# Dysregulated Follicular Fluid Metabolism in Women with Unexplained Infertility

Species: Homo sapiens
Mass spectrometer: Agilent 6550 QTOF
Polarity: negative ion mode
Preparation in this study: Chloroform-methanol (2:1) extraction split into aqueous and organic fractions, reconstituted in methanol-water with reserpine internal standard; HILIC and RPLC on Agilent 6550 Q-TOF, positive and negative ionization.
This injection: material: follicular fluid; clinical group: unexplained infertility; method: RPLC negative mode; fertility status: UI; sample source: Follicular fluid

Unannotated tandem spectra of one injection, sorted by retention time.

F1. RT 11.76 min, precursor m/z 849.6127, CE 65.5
strong (>30%): 168.038
medium (5-30%): 307.256 306.244 305.235 283.258 170.040 169.041
weak (<5%): 309.263 308.255 285.268 284.261 279.232 169.012

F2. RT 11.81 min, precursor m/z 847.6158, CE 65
strong (>30%): 168.038
medium (5-30%): 307.252 305.238 283.256
weak (<5%): 306.240 284.251 169.040

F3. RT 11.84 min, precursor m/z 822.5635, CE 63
strong (>30%): 283.254 281.239 279.224 168.038
medium (5-30%): 284.256 282.248 280.223 280.188 224.066 170.040 169.045 169.022
weak (<5%): 309.267 307.263 285.269 281.284 255.218 152.985

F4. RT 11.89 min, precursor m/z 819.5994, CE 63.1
strong (>30%): 279.225 168.038
medium (5-30%): 283.258 281.242 280.230
weak (<5%): 284.258 169.043

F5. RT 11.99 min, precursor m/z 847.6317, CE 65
strong (>30%): 168.038
medium (5-30%): 169.043
weak (<5%): 307.256 305.240 283.254

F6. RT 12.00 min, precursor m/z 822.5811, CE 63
strong (>30%): 281.241 168.037
medium (5-30%): 284.263 283.257 282.242 279.227 169.042
weak (<5%): 280.238 224.066

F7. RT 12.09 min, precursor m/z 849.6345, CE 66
strong (>30%): 168.038
weak (<5%): 308.257 169.041

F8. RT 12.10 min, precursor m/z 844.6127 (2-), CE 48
strong (>30%): 797.636 168.038
medium (5-30%): 796.628 795.620 305.240
weak (<5%): 798.645 303.222 283.255 169.042

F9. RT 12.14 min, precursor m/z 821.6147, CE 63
strong (>30%): 168.038
medium (5-30%): 283.257 281.243 169.041
weak (<5%): 282.248 280.231 279.225

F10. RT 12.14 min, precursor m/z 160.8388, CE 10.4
strong (>30%): 160.835 118.032
medium (5-30%): 142.985 140.990 129.844 112.003 107.046

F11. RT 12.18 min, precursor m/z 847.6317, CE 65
strong (>30%): 168.039
medium (5-30%): 169.040

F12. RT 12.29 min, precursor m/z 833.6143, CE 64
strong (>30%): 168.038
weak (<5%): 785.638 169.043

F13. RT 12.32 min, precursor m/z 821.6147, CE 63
strong (>30%): 168.038
weak (<5%): 772.629 283.260 281.240 169.041

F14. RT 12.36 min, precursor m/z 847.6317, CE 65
strong (>30%): 168.038
weak (<5%): 169.039

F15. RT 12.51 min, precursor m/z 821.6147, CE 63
strong (>30%): 168.038
weak (<5%): 772.637 283.259 281.239 280.229 279.227 169.039

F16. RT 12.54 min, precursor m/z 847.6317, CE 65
strong (>30%): 168.039
weak (<5%): 169.041

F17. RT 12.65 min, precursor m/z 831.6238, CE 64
strong (>30%): 168.038
weak (<5%): 279.222 255.229 169.040 152.994

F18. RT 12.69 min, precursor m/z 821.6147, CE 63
strong (>30%): 168.038
medium (5-30%): 279.224
weak (<5%): 283.258 281.242 280.226 169.038

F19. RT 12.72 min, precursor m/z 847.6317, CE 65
strong (>30%): 168.039
weak (<5%): 169.041

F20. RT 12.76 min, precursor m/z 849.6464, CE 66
strong (>30%): 168.039
medium (5-30%): 169.039

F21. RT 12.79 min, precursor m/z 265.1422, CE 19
strong (>30%): 265.140 216.985
medium (5-30%): 248.987 248.955 246.987 244.983 206.089 198.990 191.007 185.871 180.964 178.984 174.995 170.988 163.064 146.862 121.018 116.991

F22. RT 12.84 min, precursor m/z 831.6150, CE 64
strong (>30%): 168.038
medium (5-30%): 279.224 255.227
weak (<5%): 785.651 556.983 486.975 449.312 281.239 281.226 241.009 169.042 152.990

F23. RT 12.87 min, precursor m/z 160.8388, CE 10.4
strong (>30%): 160.838
medium (5-30%): 142.992 142.980 117.028
weak (<5%): 143.014 114.996

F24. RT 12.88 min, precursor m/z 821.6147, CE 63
strong (>30%): 168.038
medium (5-30%): 283.255 281.240 279.226 169.034
weak (<5%): 771.633 305.245 280.230

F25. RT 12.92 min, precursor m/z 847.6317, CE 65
strong (>30%): 168.039
weak (<5%): 169.041

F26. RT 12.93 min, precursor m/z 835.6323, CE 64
strong (>30%): 168.038
weak (<5%): 169.041

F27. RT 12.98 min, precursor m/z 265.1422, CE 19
strong (>30%): 265.140 216.980
medium (5-30%): 246.974 244.970 238.971 228.981 218.984 204.989 185.872 179.063 178.984 176.985 150.877 148.865 147.009 142.992 116.994 110.998

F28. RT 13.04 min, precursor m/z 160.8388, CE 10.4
strong (>30%): 160.839 142.972
medium (5-30%): 114.997
weak (<5%): 118.029

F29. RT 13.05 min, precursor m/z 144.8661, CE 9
strong (>30%): 144.866 118.985
medium (5-30%): 116.998 104.996 103.035
weak (<5%): 100.863

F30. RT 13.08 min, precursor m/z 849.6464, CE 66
strong (>30%): 168.039
weak (<5%): 169.040
